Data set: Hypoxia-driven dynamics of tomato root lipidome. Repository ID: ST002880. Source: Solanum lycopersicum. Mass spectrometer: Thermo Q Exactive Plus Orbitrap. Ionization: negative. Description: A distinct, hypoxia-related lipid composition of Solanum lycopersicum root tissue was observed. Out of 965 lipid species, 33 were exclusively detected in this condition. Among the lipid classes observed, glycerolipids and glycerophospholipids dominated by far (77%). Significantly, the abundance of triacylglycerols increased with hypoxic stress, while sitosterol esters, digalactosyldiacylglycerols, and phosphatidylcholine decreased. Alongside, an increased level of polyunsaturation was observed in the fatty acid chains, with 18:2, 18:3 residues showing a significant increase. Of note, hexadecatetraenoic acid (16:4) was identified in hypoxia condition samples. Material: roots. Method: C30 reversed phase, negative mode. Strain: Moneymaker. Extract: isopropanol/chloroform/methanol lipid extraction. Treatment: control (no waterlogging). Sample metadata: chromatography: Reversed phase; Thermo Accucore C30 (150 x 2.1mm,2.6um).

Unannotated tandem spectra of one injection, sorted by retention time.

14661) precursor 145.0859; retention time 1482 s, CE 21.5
strong (>30%): 115.919 100.932 101.059 83.049
medium (5-30%): 145.086 99.080 116.919 99.924
weak (<5%): 116.927

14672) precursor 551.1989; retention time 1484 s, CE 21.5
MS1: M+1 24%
strong (>30%): 112.984
medium (5-30%): 71.098 71.094 294.734 68.994 198.195 180.060 129.958 79.905

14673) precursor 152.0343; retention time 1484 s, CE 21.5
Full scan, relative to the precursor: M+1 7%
strong (>30%): 152.034
medium (5-30%): 91.930 108.044 92.928 78.958
weak (<5%): 73.938

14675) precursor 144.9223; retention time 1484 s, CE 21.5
strong (>30%): 115.919 83.049 101.059 100.932 99.080
medium (5-30%): 67.920 74.985

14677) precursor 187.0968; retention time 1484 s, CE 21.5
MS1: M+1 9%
strong (>30%): 187.097 125.096
weak (<5%): 126.099 159.893

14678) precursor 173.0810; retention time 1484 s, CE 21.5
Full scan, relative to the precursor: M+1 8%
strong (>30%): 173.081 111.080
medium (5-30%): 129.054
weak (<5%): 129.091 59.012

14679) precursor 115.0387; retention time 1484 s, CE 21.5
strong (>30%): 68.994 99.925
medium (5-30%): 71.012 71.049

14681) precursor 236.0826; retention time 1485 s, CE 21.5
strong (>30%): 178.040 176.024 70.098
medium (5-30%): 91.930 103.919 236.083 174.009 107.924 135.993 194.035 87.924 64.041 145.930 66.042 114.988 83.025 65.960 128.917

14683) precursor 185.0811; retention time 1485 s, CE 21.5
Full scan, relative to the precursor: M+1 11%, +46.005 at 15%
strong (>30%): 141.091 185.081
medium (5-30%): 125.096 156.894 140.899 123.080 97.064 141.054 138.889

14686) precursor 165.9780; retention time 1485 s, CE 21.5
strong (>30%): 165.978
weak (<5%): 98.888 83.871 60.020

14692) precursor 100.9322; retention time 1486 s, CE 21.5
strong (>30%): 100.932
weak (<5%): 74.093

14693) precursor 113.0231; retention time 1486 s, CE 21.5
strong (>30%): 68.994

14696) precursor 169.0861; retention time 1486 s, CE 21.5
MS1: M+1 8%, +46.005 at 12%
strong (>30%): 125.096 169.086
medium (5-30%): 97.065 125.060 71.049 83.049

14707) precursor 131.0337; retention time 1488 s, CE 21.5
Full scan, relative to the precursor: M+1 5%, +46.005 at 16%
strong (>30%): 87.044 131.034
medium (5-30%): 85.064 113.925

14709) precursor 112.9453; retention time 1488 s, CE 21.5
strong (>30%): 68.994

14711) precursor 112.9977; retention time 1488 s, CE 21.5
strong (>30%): 68.994

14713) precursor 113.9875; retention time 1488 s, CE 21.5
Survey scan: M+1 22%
strong (>30%): 68.994 69.998
medium (5-30%): 113.987 59.049
weak (<5%): 97.930 57.033

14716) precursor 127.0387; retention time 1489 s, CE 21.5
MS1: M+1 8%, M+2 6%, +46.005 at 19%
strong (>30%): 70.197 83.049 127.039 70.193
medium (5-30%): 64.857 67.210 97.620 97.849

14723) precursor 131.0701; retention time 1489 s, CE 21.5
strong (>30%): 69.993 87.044 131.070 113.925 85.064
medium (5-30%): 99.924 113.023 64.003

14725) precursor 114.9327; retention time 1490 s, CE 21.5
strong (>30%): 114.933 68.994 99.924
medium (5-30%): 97.930 71.049
weak (<5%): 71.012 66.994 109.948 96.925

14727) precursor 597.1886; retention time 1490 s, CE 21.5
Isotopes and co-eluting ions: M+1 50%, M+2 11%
strong (>30%): 158.974 115.919
medium (5-30%): 100.932 112.984 70.905 70.901

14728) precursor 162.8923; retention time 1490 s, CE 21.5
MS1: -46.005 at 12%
strong (>30%): 162.892
medium (5-30%): 119.049 118.992
weak (<5%): 119.042 144.096 125.911

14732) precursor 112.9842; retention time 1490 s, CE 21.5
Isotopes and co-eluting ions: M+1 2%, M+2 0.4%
strong (>30%): 68.994
medium (5-30%): 112.984

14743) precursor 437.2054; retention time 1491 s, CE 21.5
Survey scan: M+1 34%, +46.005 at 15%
strong (>30%): 112.984
medium (5-30%): 68.994

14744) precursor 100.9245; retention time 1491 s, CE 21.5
strong (>30%): 100.925
weak (<5%): 57.033

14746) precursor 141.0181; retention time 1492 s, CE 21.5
strong (>30%): 141.019 92.108 120.966

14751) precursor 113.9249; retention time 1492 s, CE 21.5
strong (>30%): 68.994 69.998 113.925
medium (5-30%): 97.930
weak (<5%): 59.049

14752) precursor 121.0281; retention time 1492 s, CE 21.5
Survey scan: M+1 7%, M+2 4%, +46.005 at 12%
strong (>30%): 121.028
medium (5-30%): 70.574 94.028
weak (<5%): 50.490

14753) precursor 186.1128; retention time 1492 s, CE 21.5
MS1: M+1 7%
strong (>30%): 186.113 125.096
medium (5-30%): 158.892 142.897 139.888
weak (<5%): 127.888 141.904 142.095

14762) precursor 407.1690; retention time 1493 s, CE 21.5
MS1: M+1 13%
strong (>30%): 112.984
medium (5-30%): 68.994
